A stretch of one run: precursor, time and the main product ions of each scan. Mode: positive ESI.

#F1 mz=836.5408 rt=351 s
836.5374 516
695.5032 134
651.5332 999
341.3066 15

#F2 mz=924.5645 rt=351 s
924.5666 260
730.5372 999
184.0737 111

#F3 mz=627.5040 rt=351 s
625.5255 20
609.4661 515
497.4135 999
420.3830 156
403.3570 25
395.3152 17
378.3736 45
349.3460 23
341.3047 310
269.2260 15
267.2683 13
261.1259 22
203.1786 24
149.0737 63
133.1008 12
119.0851 12
95.0860 11

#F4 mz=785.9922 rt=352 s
686.5417 61
668.5593 118
668.5405 181
609.4711 69
609.4276 52
603.5363 17
601.5651 52
601.5169 973
600.4995 114
503.9296 31
488.4808 155
341.2968 39
339.2842 13
330.2773 13
264.2672 34
250.2489 33
186.0834 57
185.0760 16
184.0732 999
137.1327 25
124.9984 23
123.1152 23
95.0904 20
59.0632 75

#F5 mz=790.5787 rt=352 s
605.5399 999
604.5384 248
603.5347 176
353.2890 11

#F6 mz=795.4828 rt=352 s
795.4921 999
778.5708 252
778.5290 19
777.5662 29
654.5350 14
652.5367 250
651.5475 10
651.5253 25
610.5428 13
610.5064 9
606.5497 15
605.5432 146
604.5729 19
604.5320 52
603.5266 56
601.4598 272
583.4526 321
578.5298 15
471.3978 760
447.9935 8
394.3709 65
388.2903 9
361.2674 17
358.3109 349
356.2801 13
355.2842 46
354.2855 28
262.0530 10
195.0361 521
184.0749 19
149.0750 13
116.9670 34

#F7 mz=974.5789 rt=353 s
974.5804 311
780.5547 999
627.5316 33
184.0722 102

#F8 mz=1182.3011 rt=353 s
789.5480 105
788.5440 999
627.5316 11
604.5401 94
603.5349 881

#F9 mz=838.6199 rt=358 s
780.5505 284
697.5167 361
653.5480 999
652.5347 13
184.0726 37

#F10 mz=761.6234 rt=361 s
703.5743 999
620.5300 11
185.0762 22
184.0732 418

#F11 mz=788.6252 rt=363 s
788.6196 28
786.0108 11
647.5015 333
603.5311 999
601.6015 21
524.2949 10
352.2845 33
339.2896 33
265.2527 30
184.0734 26

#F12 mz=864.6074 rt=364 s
806.5695 128
679.5645 999
603.5322 11
352.2843 10
339.2890 31
184.0729 16

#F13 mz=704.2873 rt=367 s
702.3127 13
686.5643 30
185.0766 173
184.0737 999
124.9997 30

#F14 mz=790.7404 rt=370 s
790.7416 16
732.5538 282
649.5194 277
605.5439 500
604.5385 68
603.5330 48
404.3893 355
387.3629 12
386.3784 22
369.3521 999
184.0735 151

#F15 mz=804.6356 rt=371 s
804.6265 999
801.9406 14
772.5731 9
772.5496 10
746.5920 14
746.5530 14
745.4769 45
744.4777 17
689.6609 10
689.6325 32
663.5256 10
621.4858 36
619.5551 219
618.5573 52
617.5693 10
617.5462 14
605.5425 27
523.4620 11
419.2634 11
339.2894 11
185.0754 11
184.0735 261

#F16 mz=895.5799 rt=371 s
878.6014 364
860.5939 46
808.5779 22
798.6429 451
780.6313 999
653.5585 28
636.6044 37
635.5344 69
618.5761 300
613.5554 165
602.5979 19
600.5718 189
283.0190 159
262.2505 45

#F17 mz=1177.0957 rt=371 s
790.7406 418
404.3890 959
387.3621 17
386.3790 44
369.3515 999

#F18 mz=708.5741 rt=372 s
706.2729 35
186.0783 179
185.0771 367
184.0742 999
125.0001 33
86.0972 16

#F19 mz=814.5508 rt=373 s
814.5566 874
756.5530 92
754.5407 14
673.5197 299
629.5507 999
628.5372 11
627.5339 11
341.3052 22
184.0730 46

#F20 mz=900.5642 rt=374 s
900.5656 268
732.5548 69
706.5381 999
184.0736 126

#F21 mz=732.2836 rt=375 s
730.2077 145
549.4879 26
496.3402 39
494.3242 18
478.3289 16
476.3141 18
185.1688 27
185.0708 15
184.9637 74
184.8515 22
184.0740 999
166.0629 17
125.0007 84
86.0983 38

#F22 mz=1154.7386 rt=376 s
1098.7528 91
1026.7004 102
1025.5853 109
969.5648 85
969.5361 291
913.4713 406
859.5494 160
857.4162 253
844.5488 79
828.5608 79
812.5367 130
809.5558 207
808.5856 227
807.5743 353
806.5616 440
806.5429 97
801.3495 226
788.5363 224
754.5306 281
752.0374 281
751.5344 112
747.4021 75
745.2827 373
745.2609 93
734.5891 216
734.5513 312
733.5562 999
732.5537 801
691.3284 299
635.2956 178
635.2704 115
605.5640 118
579.2236 110
478.3248 75
476.3113 149
184.0743 210

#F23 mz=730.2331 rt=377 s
728.5126 14
727.5875 10
712.5787 45
711.5782 17
589.5156 38
588.5134 21
577.5132 20
310.3107 47
308.2931 73
185.0760 93
184.0735 999
125.0001 25
86.0983 11

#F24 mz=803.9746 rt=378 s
786.5510 161
785.6740 12
784.5955 20
784.5845 69
784.5583 65
783.5878 139
783.5507 264
783.5017 24
783.0219 12
782.5683 475
745.5605 90
732.5647 39
641.6263 36
623.6196 32
622.6357 32
621.4725 57
618.5906 36
618.5573 229
618.5308 233
605.6086 127
605.5892 42
604.5479 11
587.5557 248
587.5201 52
549.4938 40
520.3192 20
416.3837 26
370.3691 17
353.3100 14
350.3219 24
339.2866 27
185.0784 55
184.0731 999
102.0532 39

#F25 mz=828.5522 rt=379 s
828.5455 999
810.6799 51
807.5627 12
806.5676 21
770.5704 20
769.4700 151
741.4743 75
666.6409 7
648.6232 25
645.4845 138
643.5607 23
630.6139 9
623.5054 16
546.2504 15
459.2132 18
264.2660 11
184.0731 22

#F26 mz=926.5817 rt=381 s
926.5828 220
732.5540 999
184.0739 112

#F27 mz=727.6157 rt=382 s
709.5793 999
708.5829 16
565.5377 55
564.5386 10
547.5270 407
546.5259 68
531.5305 20
529.5155 124
528.5128 27
517.5134 17
281.2668 17
280.2634 21
263.2569 167
262.2533 222
251.2574 12
250.2534 19

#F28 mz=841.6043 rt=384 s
783.5706 759
782.5677 58
700.5366 999
699.5310 77
656.5679 484
655.5651 55
185.0764 13
184.0741 97

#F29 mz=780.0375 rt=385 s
780.0485 17
760.5758 417
759.5676 999
758.5670 596
734.5656 11
733.5587 19
721.5556 31
721.4772 110
597.4858 88
575.5023 26
186.0778 10
185.0767 65
184.0727 537
146.9812 10

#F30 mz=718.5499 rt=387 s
718.5482 706
603.5325 48
577.5085 999
576.5051 165
575.5016 105
185.0765 35
184.0734 225

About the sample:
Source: Mus musculus
Study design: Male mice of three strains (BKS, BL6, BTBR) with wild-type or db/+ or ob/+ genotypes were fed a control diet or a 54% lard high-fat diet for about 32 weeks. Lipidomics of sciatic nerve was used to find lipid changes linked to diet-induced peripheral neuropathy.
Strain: BKS (C57BLKS/J)
Genotype: db/+ heterozygote
Material: sciatic nerve
Method: QTOF positive mode
Treatment: control diet
Time: 36 weeks of age
Title: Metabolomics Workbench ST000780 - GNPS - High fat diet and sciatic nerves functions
